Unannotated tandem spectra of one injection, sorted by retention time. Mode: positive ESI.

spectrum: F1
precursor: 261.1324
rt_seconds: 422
mz: [137.0677,237.9463,248.1468,259.2772,261.1325]
intensity: [7,2,13,8,100]

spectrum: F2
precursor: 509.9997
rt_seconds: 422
mz: [89.0585,111.1220,133.0887,166.0885,196.0840,202.0882,251.0862,314.8727,395.4872,438.2434,442.4844,447.2983,483.2667,489.4760,498.4924,498.9875,507.5010,507.9980]
intensity: [60,42,83,32,40,32,43,34,37,43,52,51,36,32,72,35,100,51]

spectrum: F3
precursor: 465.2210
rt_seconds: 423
mz: [253.1832,269.1729,270.1960,271.1946,272.1956,287.1917,289.2041,297.2160,315.2218,333.2274,359.2528,360.2414,377.2627,385.2705,386.2625,403.2707,404.2780,465.2195]
intensity: [13,6,5,12,5,4,16,6,20,6,19,9,5,6,5,17,7,100]

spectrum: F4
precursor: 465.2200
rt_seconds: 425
mz: [253.1803,269.1788,271.1926,280.9132,289.2040,307.2135,315.2242,341.2417,359.2441,383.2494,385.2617,389.8417,403.2685,404.2812,405.3271,421.2810,446.8607,465.2191]
intensity: [7,7,10,2,9,3,8,3,8,3,6,2,15,3,2,3,4,100]

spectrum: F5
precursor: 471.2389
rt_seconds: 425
mz: [85.1031,136.0042,195.1382,283.2504,285.2883,286.3208,311.2917,344.1223,355.2199,391.3415,436.8461,447.8533,452.7594,456.3052,466.2285,468.4583,469.2067,471.2363]
intensity: [9,4,5,4,3,3,5,4,6,20,6,6,5,3,4,7,4,100]

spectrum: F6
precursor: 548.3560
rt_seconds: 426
mz: [133.0841,145.1199,203.1249,217.1033,233.0718,253.1805,276.1654,311.2881,476.5719,505.8863,509.2361,525.2896,531.2916,536.7532,545.3370,545.4008,546.4080,548.3580]
intensity: [10,10,7,8,8,7,7,8,8,8,10,7,8,7,17,100,80,64]

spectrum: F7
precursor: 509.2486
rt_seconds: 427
mz: [133.0855,251.1738,253.1832,271.1926,289.2054,297.2114,315.2217,341.2318,359.2497,387.2371,403.2809,429.2916,447.2937,448.3033,475.2981,498.4935,507.4951,509.2447]
intensity: [3,5,5,8,5,6,6,5,15,4,7,5,12,5,3,4,6,100]

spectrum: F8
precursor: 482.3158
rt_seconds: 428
mz: [89.0574,103.0752,117.0934,133.0836,189.1442,291.9077,310.9136,319.1373,326.1079,334.2257,373.0935,405.8727,443.7557,465.2201,466.2317,479.3005,479.8148,482.3128]
intensity: [7,5,7,8,5,6,7,6,6,6,8,7,6,15,9,17,11,100]

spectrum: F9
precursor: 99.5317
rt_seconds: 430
mz: [79.0224,80.9910,82.0091,87.0018,88.0232,97.0301]
intensity: [36,24,20,20,70,100]

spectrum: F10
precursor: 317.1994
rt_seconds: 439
mz: [83.0869,189.0415,189.0727,191.0227,219.0523,223.0218,245.0711,261.9176,273.8819,283.2630,289.1628,291.1293,292.1380,299.1853,307.1053,309.1036,315.1799,317.1988]
intensity: [10,7,8,7,5,10,5,9,6,8,11,11,4,20,14,9,10,100]

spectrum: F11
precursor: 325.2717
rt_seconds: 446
mz: [131.0695,160.0556,197.9151,206.9197,266.9007,272.8890,283.2939,288.8896,325.2748]
intensity: [12,11,9,17,2,3,11,9,100]

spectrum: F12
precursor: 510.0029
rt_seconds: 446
mz: [189.1644,213.0408,243.1540,254.9662,361.8754,369.1588,388.8152,402.8648,433.9377,445.5086,454.9358,464.8155,470.7939,492.8070,498.4995,498.6565,507.4972,508.3129]
intensity: [66,40,53,49,82,36,38,55,39,61,53,34,34,42,100,46,34,49]

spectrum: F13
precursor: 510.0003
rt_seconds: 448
mz: [224.0270,224.9514,229.9212,253.1430,320.9286,321.9391,322.6686,330.9035,333.2446,337.2069,354.9175,424.8174,474.2941,495.0290,498.4839,507.3217,507.4978,508.3192]
intensity: [42,42,34,56,37,37,53,43,38,59,45,40,36,37,100,74,73,40]

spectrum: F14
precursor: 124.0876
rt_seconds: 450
mz: [123.0927,124.0355,124.0871,124.1166]
intensity: [8,15,100,12]

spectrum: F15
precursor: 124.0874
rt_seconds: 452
mz: [106.9646,124.0854]
intensity: [8,100]

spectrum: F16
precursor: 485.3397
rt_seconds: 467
mz: [109.1017,183.2150,218.9418,221.1383,259.0867,274.9736,277.0904,303.8686,333.1645,452.3137,460.2971,460.7938,461.3127,465.7644,469.0678,482.3694,483.3495,483.3801]
intensity: [51,31,52,40,31,27,32,27,38,100,58,36,48,36,29,31,35,67]

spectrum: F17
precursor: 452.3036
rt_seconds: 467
mz: [133.0839,177.1097,233.0817,245.1509,283.2553,309.2101,329.1843,370.3104,393.2015,429.2716,431.8332,439.2347,441.3159,449.2913,449.7907,450.2522,450.2780,452.3028]
intensity: [5,3,2,2,3,3,3,3,4,3,2,2,3,3,11,3,3,100]

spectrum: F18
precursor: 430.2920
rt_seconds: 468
mz: [99.1184,119.0827,138.9878,187.0285,197.1869,214.1103,221.1374,226.9494,300.8767,332.8389,340.8796,368.3395,413.3299,419.2945,427.7970,427.8738,428.3618,430.2911]
intensity: [9,5,8,11,10,8,6,8,7,11,9,7,7,9,11,7,9,100]

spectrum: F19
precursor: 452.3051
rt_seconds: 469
mz: [133.1021,142.0984,155.0826,311.2015,368.8818,370.2922,396.0751,424.9019,432.9138,449.2922,449.8059,450.3016]
intensity: [94,21,82,72,63,64,20,58,77,25,100,91]

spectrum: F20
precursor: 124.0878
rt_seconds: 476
mz: [101.5248,124.0864]
intensity: [16,100]

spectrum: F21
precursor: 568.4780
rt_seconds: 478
mz: [89.0620,133.0831,177.1232,229.1572,269.2812,305.1617,324.8732,327.2128,329.0706,349.2329,371.2249,399.2761,474.8156,527.2592,551.4497,552.4462,564.8582,568.4713]
intensity: [21,16,26,16,14,15,14,14,24,14,18,17,16,16,100,20,17,96]

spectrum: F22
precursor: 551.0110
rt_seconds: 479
mz: [95.0092,107.9678,119.9546,221.1211,290.3267,304.8447,396.8633,422.3193,480.7856,518.7551,528.5020,537.0054,538.4875,540.0063,545.9362,549.3478,549.3940,549.4267]
intensity: [59,75,73,67,62,96,62,68,63,81,57,100,59,90,54,64,84,80]

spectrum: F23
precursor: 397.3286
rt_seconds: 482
mz: [127.0076,149.0247,255.7546,303.2234,367.2039,397.3311]
intensity: [6,10,2,6,4,100]

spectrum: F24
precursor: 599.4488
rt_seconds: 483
mz: [99.0432,147.1021,261.1404,292.8855,361.8354,382.8343,405.2766,409.3067,488.6806,574.7662,579.7711,583.3812,584.6619,587.3148,596.1139,597.3790,597.7493,599.4449]
intensity: [10,8,8,7,7,10,8,6,6,7,8,8,12,8,7,7,6,100]

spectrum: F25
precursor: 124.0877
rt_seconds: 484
mz: [123.0920,123.8530,124.0347,124.0873]
intensity: [14,1,16,100]

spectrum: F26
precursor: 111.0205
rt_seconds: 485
mz: [79.0201,100.0152]
intensity: [100,76]

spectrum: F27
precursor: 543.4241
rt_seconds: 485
mz: [177.1057,184.8934,224.9160,239.1492,307.0792,328.8961,353.2159,379.1656,458.8761,467.3490,469.9147,498.9978,514.2477,516.0027,539.9987,540.5492,541.3867,543.4229]
intensity: [4,3,4,6,3,5,3,4,4,3,4,4,4,6,5,3,9,100]

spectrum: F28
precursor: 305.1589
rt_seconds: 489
mz: [95.0847,182.0775,266.1674,305.1569]
intensity: [10,2,6,100]

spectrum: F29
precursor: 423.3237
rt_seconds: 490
mz: [138.9982,153.0545,187.0717,192.2190,240.9203,280.9222,283.8740,285.8087,300.8848,308.8597,314.8441,341.1095,360.8931,376.8898,377.2165,379.2124,395.2236,395.8465]
intensity: [25,100,67,20,78,42,40,39,33,49,49,33,66,42,32,50,48,40]

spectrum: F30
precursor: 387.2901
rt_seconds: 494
mz: [166.9625,224.2606,253.2081,269.1360,331.2406,347.2395,367.1760,387.2900]
intensity: [24,6,6,16,17,6,31,100]

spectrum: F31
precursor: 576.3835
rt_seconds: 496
mz: [89.0599,109.0749,133.0833,177.1089,273.8927,279.1982,285.2457,289.1606,468.8673,501.3504,507.3772,514.7702,565.8897,573.3726,573.8760,573.9044,574.3943,576.3824]
intensity: [3,3,3,3,3,3,2,2,2,2,2,2,2,2,2,3,4,100]

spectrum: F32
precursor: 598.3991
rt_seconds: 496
mz: [107.0846,157.1200,159.1250,223.0575,271.2677,307.3717,309.2731,313.1750,385.3754,386.3678,482.7650,494.8504,513.4106,541.3486,559.3757,587.4029,596.4419,598.3947]
intensity: [5,4,5,4,4,9,3,4,4,4,3,5,4,4,4,6,6,100]

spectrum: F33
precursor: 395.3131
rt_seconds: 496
mz: [158.9811,176.9831,189.0864,374.2031,383.8563,390.4601,393.1989,393.2951,395.3102]
intensity: [25,28,7,26,8,8,29,35,100]

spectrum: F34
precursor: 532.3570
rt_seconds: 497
mz: [111.0804,133.0806,137.0605,221.1469,222.1430,261.1345,291.2275,297.3602,375.1953,395.7745,398.8177,434.7924,463.2447,463.2995,470.7952,521.8610,529.4324,532.3615]
intensity: [4,3,3,4,4,4,4,3,3,3,3,3,4,3,3,4,3,100]

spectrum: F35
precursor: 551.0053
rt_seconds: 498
mz: [115.9702,120.9542,125.1295,133.0851,253.2969,283.1725,364.0711,429.2741,467.9806,490.4312,506.8018,517.8530,527.9928,529.2736,537.0086,540.4941,543.4039,548.6978]
intensity: [65,40,57,100,32,39,44,46,43,36,30,37,38,35,39,36,42,43]

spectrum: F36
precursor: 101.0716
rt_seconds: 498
mz: [82.9228,101.0715]
intensity: [19,100]

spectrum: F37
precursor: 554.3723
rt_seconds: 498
mz: [177.1192,267.9853,300.8821,324.8346,334.2801,337.1032,338.2456,363.8635,370.7340,389.2873,399.2699,400.8288,435.2281,481.7852,501.3456,507.2890,552.3751,554.3732]
intensity: [16,4,6,6,4,5,6,5,5,4,6,4,5,4,7,5,5,100]

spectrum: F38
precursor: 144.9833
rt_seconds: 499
mz: [103.9547,119.1560,121.9650,126.8375,144.9852]
intensity: [21,6,100,6,52]

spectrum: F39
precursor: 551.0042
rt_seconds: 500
mz: [157.0661,183.9516,247.9868,299.9252,358.2703,368.8751,376.8090,472.9693,497.7211,528.1269,530.9286,537.9815,539.5063,539.9989,540.5541,548.4553,548.7009,549.4467]
intensity: [100,94,60,64,77,60,65,69,63,64,65,76,65,85,85,71,75,79]

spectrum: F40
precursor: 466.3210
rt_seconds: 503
mz: [95.0851,147.9538,177.1255,190.8931,247.1006,269.2516,284.8490,340.8524,349.9194,372.1080,401.8060,405.3028,407.3290,409.2439,414.1131,449.3293,464.2851,466.3176]
intensity: [8,2,12,8,11,10,6,8,2,7,10,8,6,7,3,8,7,100]

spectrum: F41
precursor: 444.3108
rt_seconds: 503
mz: [102.9486,353.1693,353.4058,378.8656,398.8783,428.8284,430.4042]
intensity: [25,25,69,76,100,69,62]

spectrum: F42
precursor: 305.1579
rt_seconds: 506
mz: [90.9738,163.9094,235.8970,250.8301,283.0183,305.1558]
intensity: [8,6,6,6,6,100]

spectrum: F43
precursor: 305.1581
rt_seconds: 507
mz: [99.0820,118.0041,253.9054,258.8864,303.1466,305.1584]
intensity: [10,2,10,8,9,100]

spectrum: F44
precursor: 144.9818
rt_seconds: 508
mz: [103.9565,121.9664,123.9772]
intensity: [33,100,20]

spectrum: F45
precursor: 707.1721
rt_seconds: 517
mz: [101.0924,109.1151,203.0727,221.1112,241.1111,299.0672,311.2696,389.2062,523.2958,524.2881,536.6909,613.3342,644.6570,670.6699,671.6761,686.7911,705.6450,707.1693]
intensity: [4,5,4,5,6,3,3,4,3,3,4,3,3,4,3,4,4,100]

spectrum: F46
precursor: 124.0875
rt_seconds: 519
mz: [123.0733,123.0909,123.9641,124.0354,124.0873]
intensity: [2,11,2,10,100]

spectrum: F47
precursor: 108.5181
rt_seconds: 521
mz: [97.0077]
intensity: [100]

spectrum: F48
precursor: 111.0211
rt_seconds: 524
mz: [108.8435]
intensity: [100]

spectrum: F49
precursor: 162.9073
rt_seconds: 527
mz: [131.0707,137.9810,143.9617,150.9782,162.9043]
intensity: [36,57,43,15,100]

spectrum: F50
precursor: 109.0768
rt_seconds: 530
mz: [99.5110]
intensity: [100]

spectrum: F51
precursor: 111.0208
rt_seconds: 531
mz: [109.8431,110.0684,111.0652,111.0917]
intensity: [5,100,26,65]

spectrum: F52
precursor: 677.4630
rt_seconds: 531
mz: [331.1682,340.8386,371.2526,462.7263,538.7672,540.7392,541.7376,551.3288,554.7872,558.8899,606.4728,607.4088,633.8613,636.9850,659.6693,663.4563,675.4431,677.4604]
intensity: [18,13,22,17,12,19,15,24,20,21,17,16,11,13,11,19,24,100]

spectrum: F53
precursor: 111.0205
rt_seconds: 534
mz: [79.9067,109.0165]
intensity: [20,100]

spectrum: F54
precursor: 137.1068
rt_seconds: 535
mz: [119.9516,137.1049]
intensity: [21,100]

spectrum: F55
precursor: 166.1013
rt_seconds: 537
mz: [108.9052,120.0728,124.0880,125.0874,126.0858,166.0999]
intensity: [15,25,33,24,18,100]

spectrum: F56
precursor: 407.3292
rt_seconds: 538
mz: [120.0411,216.0418,278.9018,280.9163,296.2099,300.8862,323.1188,341.8485,344.8126,360.8386,362.6908,362.8318,372.1862,403.6695,407.3260]
intensity: [3,3,13,3,9,15,3,12,13,11,3,9,7,4,100]

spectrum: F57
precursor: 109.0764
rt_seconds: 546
mz: [85.2982,109.0766]
intensity: [5,100]

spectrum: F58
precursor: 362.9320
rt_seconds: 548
mz: [96.1212,158.9641,162.9668,173.8654,185.8893,205.1231,218.9369,226.9518,240.9935,274.8293,278.9089,294.9503,300.8900,306.1641,338.8456,344.8595]
intensity: [7,43,7,7,35,45,26,100,33,8,25,24,47,25,35,7]

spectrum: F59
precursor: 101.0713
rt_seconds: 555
mz: [100.0877,100.5153,101.0707]
intensity: [17,15,100]

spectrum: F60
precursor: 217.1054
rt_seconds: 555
mz: [201.1183,217.1053]
intensity: [18,100]

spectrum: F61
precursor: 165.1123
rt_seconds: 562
mz: [124.0870,165.1127]
intensity: [19,100]

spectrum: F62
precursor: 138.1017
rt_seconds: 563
mz: [97.0741,138.1043]
intensity: [14,100]

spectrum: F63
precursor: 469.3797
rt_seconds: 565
mz: [107.1394,194.9996,226.9517,280.9124,284.8068,338.8717,398.9069,400.9805,411.1987,426.8548,465.8726,467.3256,469.3796]
intensity: [5,3,10,9,10,10,12,5,8,5,5,10,100]

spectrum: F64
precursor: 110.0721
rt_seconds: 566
mz: [109.0744,110.0691,110.0880]
intensity: [100,40,32]

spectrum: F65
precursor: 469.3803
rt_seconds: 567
mz: [135.0093,176.0662,226.9414,288.1887,299.1171,333.1638,339.1505,342.8402,362.8247,378.8099,398.9709,404.7795,404.9854,407.8043,422.7449,422.8127,467.3356,469.3770]
intensity: [11,12,2,6,12,10,8,10,11,12,13,9,10,3,4,12,8,100]

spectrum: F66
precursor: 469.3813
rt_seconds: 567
mz: [217.0780,233.1745,234.9636,240.9158,258.9846,268.9585,287.1701,300.9779,340.8318,353.8370,366.3130,421.7881,422.7844,448.8704,467.3659,469.3803]
intensity: [6,6,8,6,2,5,17,6,2,6,6,9,12,6,5,100]

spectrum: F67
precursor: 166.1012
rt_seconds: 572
mz: [125.0800,132.1366]
intensity: [100,7]

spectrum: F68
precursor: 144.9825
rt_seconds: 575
mz: [85.0423,103.9558,103.9858,121.9670,123.9634,131.9612,144.9805]
intensity: [7,16,4,100,6,19,77]

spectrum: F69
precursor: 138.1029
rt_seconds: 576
mz: [137.0707,137.1052,138.1027]
intensity: [38,70,100]

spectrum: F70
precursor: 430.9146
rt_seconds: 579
mz: [90.9768,158.9614,226.9511,294.9535,298.8765,300.8782,301.7280,385.8498,387.8814,407.9760,429.1201,429.1612,429.2709,429.3193]
intensity: [26,22,100,76,16,11,5,35,24,6,20,11,25,29]

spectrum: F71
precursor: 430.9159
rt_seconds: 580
mz: [90.9743,158.9671,173.8128,176.9576,226.9516,292.1041,294.9544,300.8954,304.9935,316.0046,369.8698,383.1250,391.1150,429.3106]
intensity: [44,100,6,4,83,7,60,18,32,18,5,25,6,21]

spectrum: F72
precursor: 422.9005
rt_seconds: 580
mz: [216.9188,218.9228,222.9053,226.9801,240.9158,262.9031,278.9106,286.1017,301.8866,310.9129,349.9174,352.8926,357.1680,373.0439,374.1844,376.8817,378.8577,420.2284]
intensity: [18,28,20,20,100,49,26,21,23,29,23,23,17,22,27,27,22,26]

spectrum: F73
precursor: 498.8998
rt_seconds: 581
mz: [90.9764,158.9610,225.8811,226.9528,302.8575,322.8666,340.9054,362.9257,376.1171,390.8435,430.9175,430.9976,436.8453,438.8241,460.5554,496.5014,497.3389,497.3979]
intensity: [26,49,18,100,24,22,30,28,7,17,12,29,26,26,7,16,32,34]

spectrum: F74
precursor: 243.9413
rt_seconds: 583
mz: [106.9521,107.9661,158.9609,175.9544,176.0643]
intensity: [100,40,39,22,49]

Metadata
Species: Homo sapiens
MS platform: maXis
Study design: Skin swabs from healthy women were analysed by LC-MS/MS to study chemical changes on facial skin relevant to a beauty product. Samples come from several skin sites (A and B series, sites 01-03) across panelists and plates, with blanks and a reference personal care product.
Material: facial skin swab
Clinical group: healthy
Extract: ethanol-water 1:1
Method: C18 reverse phase, ESI positive, maXis
Title: Shiseido skin samples
MassIVE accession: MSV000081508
